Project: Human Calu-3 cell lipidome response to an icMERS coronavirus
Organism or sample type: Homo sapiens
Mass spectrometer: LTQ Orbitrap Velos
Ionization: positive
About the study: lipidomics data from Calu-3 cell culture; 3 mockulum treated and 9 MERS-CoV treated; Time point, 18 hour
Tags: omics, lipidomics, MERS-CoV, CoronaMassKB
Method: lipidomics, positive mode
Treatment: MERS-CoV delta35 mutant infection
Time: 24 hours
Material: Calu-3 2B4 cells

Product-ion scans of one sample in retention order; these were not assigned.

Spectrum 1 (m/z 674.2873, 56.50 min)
MZ = [279.0971, 311.3187, 312.1049, 336.3070, 362.3014, 364.3034, 638.9556, 655.7023, 656.7560, 657.6342]
intensity = [50, 255, 48, 49, 95, 999, 54, 110, 418, 64]

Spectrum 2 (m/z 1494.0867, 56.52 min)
MZ = [603.6898, 627.6042, 733.7584, 734.6431, 744.6927, 750.6554, 760.6825, 761.7850, 768.6014, 774.7484]
intensity = [999, 468, 270, 499, 480, 649, 666, 249, 675, 335]

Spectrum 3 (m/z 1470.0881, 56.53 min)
MZ = [486.2933, 583.7761, 603.6353, 726.6990, 744.6769, 750.8552, 966.7747, 1340.1472, 1346.0543, 1426.9624]
intensity = [78, 76, 655, 813, 999, 85, 363, 98, 97, 85]

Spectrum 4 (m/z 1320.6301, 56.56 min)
MZ = [712.6066, 732.8040, 770.6657, 786.8785, 979.7915, 1175.8085, 1234.1987, 1246.9949, 1261.1288, 1302.8765]
intensity = [449, 434, 486, 426, 528, 639, 909, 677, 978, 999]

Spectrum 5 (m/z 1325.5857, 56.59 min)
MZ = [757.7087, 760.7627, 786.5717, 822.7984, 832.6700, 914.9673, 1042.2134, 1234.2112, 1265.1469, 1307.1322]
intensity = [808, 999, 386, 358, 440, 688, 371, 399, 423, 505]

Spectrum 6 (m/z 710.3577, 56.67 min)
MZ = [266.2713, 267.2424, 268.2620, 585.5353, 652.6389, 666.5756, 667.5442, 691.6968, 692.6378, 693.6379]
intensity = [980, 898, 152, 73, 93, 104, 999, 146, 243, 102]

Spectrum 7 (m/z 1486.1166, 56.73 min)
MZ = [577.6737, 627.5970, 718.6921, 732.7385, 768.6316, 782.7823, 901.9877, 951.1610, 951.8702, 1427.2554]
intensity = [57, 128, 748, 121, 999, 141, 79, 33, 60, 67]

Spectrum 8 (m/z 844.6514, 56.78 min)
MZ = [184.0311, 309.9698, 462.3789, 535.5067, 604.2999, 659.6726, 703.6407, 785.6110, 786.6703, 826.6737]
intensity = [224, 263, 523, 158, 208, 999, 262, 870, 648, 244]

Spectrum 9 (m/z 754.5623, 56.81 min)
MZ = [95.0854, 97.0283, 127.0392, 146.9821, 185.0422, 239.2372, 243.0849, 313.2743, 497.3088, 498.3121]
intensity = [35, 33, 34, 173, 34, 42, 52, 135, 999, 344]

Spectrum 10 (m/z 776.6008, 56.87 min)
MZ = [183.9986, 185.0205, 186.0008, 387.3226, 390.2886, 416.3394, 418.3109, 591.6407, 733.6190, 758.5991]
intensity = [999, 222, 59, 342, 933, 33, 87, 39, 28, 136]

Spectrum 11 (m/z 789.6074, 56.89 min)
MZ = [184.0523, 185.0441, 186.0672, 591.6628, 605.7020, 649.6509, 667.6638, 731.6495, 747.6012]
intensity = [74, 20, 13, 17, 999, 390, 31, 104, 400]

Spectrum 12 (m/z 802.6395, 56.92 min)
MZ = [183.9969, 184.9939, 387.3295, 390.3210, 413.3631, 416.3571, 603.6350, 679.4461, 744.6927, 784.7601]
intensity = [860, 154, 124, 999, 425, 311, 453, 121, 406, 240]

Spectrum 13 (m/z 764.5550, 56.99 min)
MZ = [184.0066, 185.0201, 280.2895, 361.2891, 378.2791, 387.2870, 404.3113, 510.3062, 623.5566, 746.5998]
intensity = [44, 14, 39, 83, 999, 506, 337, 15, 51, 176]

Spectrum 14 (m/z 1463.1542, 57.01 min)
MZ = [718.6544, 719.7174, 720.6490, 734.6821, 744.6484, 745.6538, 746.6514, 758.6836, 927.6647, 1405.0657]
intensity = [106, 151, 999, 110, 717, 167, 100, 127, 95, 53]

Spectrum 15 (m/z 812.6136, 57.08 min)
MZ = [183.9834, 207.9180, 605.5766, 627.5762, 630.8047, 631.6827, 632.6683, 649.6946, 650.6756, 753.5276]
intensity = [999, 22, 25, 161, 38, 168, 60, 75, 28, 37]

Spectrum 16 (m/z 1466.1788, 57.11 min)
MZ = [720.6562, 721.6478, 722.6400, 734.6524, 744.6437, 745.6718, 746.6874, 759.6937, 760.6990, 1407.1703]
intensity = [882, 999, 553, 119, 366, 699, 733, 129, 116, 122]

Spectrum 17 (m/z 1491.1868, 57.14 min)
MZ = [744.7555, 745.7535, 746.7273, 747.6958, 758.7123, 759.7455, 760.7164, 761.7113, 929.7640, 1432.2247]
intensity = [542, 812, 999, 685, 85, 121, 115, 81, 65, 87]

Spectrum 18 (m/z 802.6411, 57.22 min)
MZ = [120.9662, 184.0735, 185.0772, 186.0780, 341.3050, 605.5513, 627.5349, 649.5173, 745.5160, 747.4943]
intensity = [94, 999, 225, 180, 85, 226, 197, 763, 87, 112]

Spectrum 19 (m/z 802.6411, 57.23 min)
MZ = [184.0166, 184.9718, 504.4391, 605.6576, 619.7042, 649.6493, 663.6420, 745.6504, 746.7958, 747.6183]
intensity = [45, 13, 13, 999, 57, 71, 29, 114, 45, 320]

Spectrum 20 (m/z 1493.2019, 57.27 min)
MZ = [745.7708, 746.7439, 747.6970, 748.6985, 749.6927, 760.7267, 761.7247, 929.8151, 930.7598, 1434.2391]
intensity = [103, 999, 934, 144, 51, 146, 138, 71, 80, 55]

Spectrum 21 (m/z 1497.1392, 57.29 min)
MZ = [749.7908, 754.6672, 766.7263, 1124.8269, 1125.7562, 1126.5170, 1137.3622, 1138.1639, 1139.0629, 1351.9297]
intensity = [192, 220, 320, 807, 792, 240, 452, 999, 838, 299]

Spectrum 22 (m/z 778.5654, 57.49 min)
MZ = [385.2944, 386.2957, 387.2781, 389.3387, 390.3043, 392.3220, 393.2981, 394.2906, 759.6504, 760.6405]
intensity = [271, 429, 168, 221, 498, 897, 999, 329, 270, 307]

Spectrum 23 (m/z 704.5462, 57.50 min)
MZ = [339.2956, 340.2999, 341.2952, 364.2933, 365.2835, 366.2863, 390.3090, 391.3112, 685.6142, 686.6235]
intensity = [225, 337, 152, 715, 999, 450, 65, 99, 236, 309]

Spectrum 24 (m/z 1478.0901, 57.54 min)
MZ = [385.3426, 392.3836, 635.6978, 702.6619, 732.8047, 744.8334, 746.7101, 760.7286, 776.7867, 915.8577]
intensity = [46, 100, 55, 73, 435, 54, 999, 144, 268, 38]

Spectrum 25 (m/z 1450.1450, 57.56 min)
MZ = [703.8204, 718.4456, 724.9429, 746.0540, 746.8273, 747.7827, 748.7209, 749.5135, 971.0057, 1431.6169]
intensity = [16, 17, 39, 47, 556, 999, 839, 16, 16, 15]

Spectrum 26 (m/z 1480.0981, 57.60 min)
MZ = [392.3670, 733.7573, 734.6572, 746.7638, 747.7418, 748.6761, 760.7018, 776.6409, 777.6714, 778.6605]
intensity = [346, 558, 766, 999, 620, 416, 428, 451, 835, 744]

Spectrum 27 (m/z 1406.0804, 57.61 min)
MZ = [339.3143, 364.2772, 365.2502, 561.5604, 562.6226, 702.5946, 703.6361, 704.6146, 925.8799, 926.9364]
intensity = [169, 466, 273, 118, 166, 684, 999, 527, 261, 269]

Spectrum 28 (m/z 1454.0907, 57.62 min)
MZ = [364.2456, 389.2673, 390.2535, 561.6603, 611.5499, 702.5538, 734.6676, 752.5812, 924.8436, 974.7936]
intensity = [288, 151, 39, 55, 95, 295, 45, 999, 110, 137]

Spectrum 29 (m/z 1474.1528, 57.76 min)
MZ = [631.2582, 704.7752, 705.4237, 746.8173, 747.7617, 772.7111, 773.6467, 995.0554, 995.8685, 1457.4326]
intensity = [184, 170, 206, 389, 289, 464, 999, 226, 326, 217]

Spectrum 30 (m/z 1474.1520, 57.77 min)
MZ = [629.8916, 631.6375, 746.7385, 770.8816, 771.6840, 772.6603, 883.7200, 994.3595, 995.1031, 1456.3732]
intensity = [140, 222, 617, 255, 202, 999, 168, 214, 207, 166]
